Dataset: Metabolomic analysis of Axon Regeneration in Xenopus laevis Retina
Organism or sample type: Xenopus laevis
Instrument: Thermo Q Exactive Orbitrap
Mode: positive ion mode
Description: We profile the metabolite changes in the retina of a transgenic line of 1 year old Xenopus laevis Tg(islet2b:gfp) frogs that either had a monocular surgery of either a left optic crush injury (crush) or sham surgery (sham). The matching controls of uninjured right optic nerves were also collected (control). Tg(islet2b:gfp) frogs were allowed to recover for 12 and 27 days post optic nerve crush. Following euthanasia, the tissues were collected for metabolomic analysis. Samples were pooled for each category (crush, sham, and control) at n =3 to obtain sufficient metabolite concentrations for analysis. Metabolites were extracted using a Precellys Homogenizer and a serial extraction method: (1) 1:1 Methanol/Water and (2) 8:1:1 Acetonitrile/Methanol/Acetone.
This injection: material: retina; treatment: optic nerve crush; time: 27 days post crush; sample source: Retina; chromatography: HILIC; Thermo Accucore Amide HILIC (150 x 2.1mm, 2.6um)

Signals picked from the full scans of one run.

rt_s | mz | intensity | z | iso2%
218 | 127.1228 | 2.2e5 | - | -
218 | 432.2789 | 2.2e5 | 1 | -
218 | 476.3051 | 2.1e5 | - | -
218 | 708.4870 | 2.0e5 | 1 | -
218 | 400.3408 | 2.0e5 | 1 | -
218 | 378.1969 | 2.0e5 | - | -
219 | 494.3226 | 8.3e5 | 1 | -
219 | 544.3381 | 4.8e5 | 1 | -
219 | 599.3794 | 4.2e5 | 1 | -
219 | 497.3416 | 2.6e5 | - | -
223 | 83.0608 | 4.8e5 | - | -
226 | 104.1071 | 7.0e5 | - | -
229 | 105.0424 | 1.9e6 | 1 | -
229 | 301.2839 | 1.7e6 | - | -
229 | 332.3299 | 1.6e6 | 1 | -
229 | 100.1122 | 1.6e6 | 1 | -
229 | 102.1279 | 1.6e6 | - | -
229 | 304.2988 | 1.0e6 | 1 | -
229 | 256.2990 | 9.0e5 | 1 | -
229 | 298.3094 | 8.9e5 | 1 | -
229 | 102.0915 | 8.6e5 | 1 | -
229 | 414.3352 | 8.4e5 | 1 | 5
229 | 329.3150 | 6.8e5 | 1 | -
229 | 141.1382 | 4.2e5 | - | -
229 | 79.9901 | 3.7e5 | - | -
229 | 95.0606 | 3.6e5 | - | -
229 | 300.3250 | 3.5e5 | 1 | -
229 | 126.1275 | 3.5e5 | - | -
229 | 360.3611 | 3.5e5 | 1 | -
229 | 282.3146 | 3.4e5 | 1 | 19
229 | 146.1171 | 3.4e5 | 1 | -
229 | 88.1124 | 3.1e5 | - | -
229 | 167.1538 | 2.5e5 | 1 | -
229 | 263.0880 | 2.2e5 | 1 | -
229 | 87.1001 | 2.1e5 | - | -
229 | 353.1441 | 2.0e5 | 1 | -
232 | 86.0968 | 1.1e6 | - | -
232 | 102.0915 | 2.5e5 | - | -
232 | 152.0562 | 2.1e5 | - | -
233 | 522.3538 | 2.1e6 | 1 | -
233 | 544.3379 | 4.0e5 | - | -
233 | 570.3439 | 2.6e5 | - | -
236 | 74.0969 | 1.4e6 | - | -
240 | 102.1279 | 2.0e6 | - | -
240 | 74.0969 | 1.9e6 | - | -
240 | 86.0968 | 1.0e6 | 1 | -
240 | 113.1073 | 8.2e5 | - | -
240 | 152.0563 | 5.7e5 | - | -
240 | 105.0424 | 4.1e5 | - | -
240 | 414.3352 | 3.7e5 | 1 | -
241 | 158.1535 | 2.6e5 | - | -
244 | 74.0969 | 1.7e6 | - | -
246 | 414.3352 | 7.1e5 | 1 | -
246 | 118.1225 | 4.6e5 | - | -
246 | 105.0424 | 4.6e5 | - | -
246 | 298.3094 | 3.2e5 | - | -
247 | 496.3380 | 1.6e6 | 1 | 4
247 | 494.3224 | 1.4e6 | 1 | 3
247 | 301.2839 | 9.5e5 | - | -
247 | 152.0563 | 8.8e5 | 1 | -
247 | 158.1535 | 5.9e5 | - | -
247 | 542.3223 | 5.7e5 | - | -
247 | 332.3299 | 5.6e5 | - | -
247 | 102.0915 | 4.5e5 | - | -
247 | 304.2988 | 3.9e5 | 1 | -
247 | 97.0762 | 2.3e5 | - | -
247 | 81.0451 | 2.1e5 | - | -
247 | 137.0454 | 2.0e5 | - | -
254 | 104.1071 | 1.9e6 | - | -
257 | 414.3352 | 2.2e6 | 1 | 3
257 | 332.3299 | 1.6e6 | 1 | 3
257 | 301.2839 | 1.3e6 | 1 | -
257 | 256.2990 | 1.2e6 | 1 | -
257 | 304.2988 | 1.2e6 | 1 | -
257 | 246.2056 | 1.1e6 | 1 | -
257 | 298.3094 | 9.3e5 | 1 | -
257 | 152.0563 | 8.8e5 | 1 | -
257 | 146.1171 | 6.6e5 | - | -
257 | 329.3151 | 5.7e5 | - | -
257 | 368.3510 | 4.9e5 | 1 | -
257 | 300.3251 | 4.3e5 | 1 | -
257 | 342.3354 | 4.2e5 | 1 | -
257 | 360.3611 | 4.1e5 | 1 | -
257 | 117.1134 | 4.1e5 | - | -
257 | 340.3198 | 3.1e5 | - | -
257 | 322.2399 | 3.0e5 | - | -
257 | 282.3146 | 2.9e5 | - | -
257 | 160.1327 | 2.7e5 | - | -
257 | 263.0880 | 2.5e5 | 1 | -
257 | 318.2911 | 2.3e5 | 1 | 32
257 | 167.1538 | 2.3e5 | - | -
257 | 182.1283 | 2.2e5 | - | -
257 | 353.1442 | 2.1e5 | 1 | -
257 | 126.1275 | 2.0e5 | - | -
259 | 104.1071 | 1.7e6 | - | -
260 | 337.1452 | 1.4e6 | 1 | 2
260 | 570.2808 | 1.3e6 | 1 | 5
260 | 526.2911 | 1.1e6 | 1 | 6
260 | 111.0917 | 9.0e5 | 1 | -
260 | 626.3908 | 6.2e5 | 1 | 7
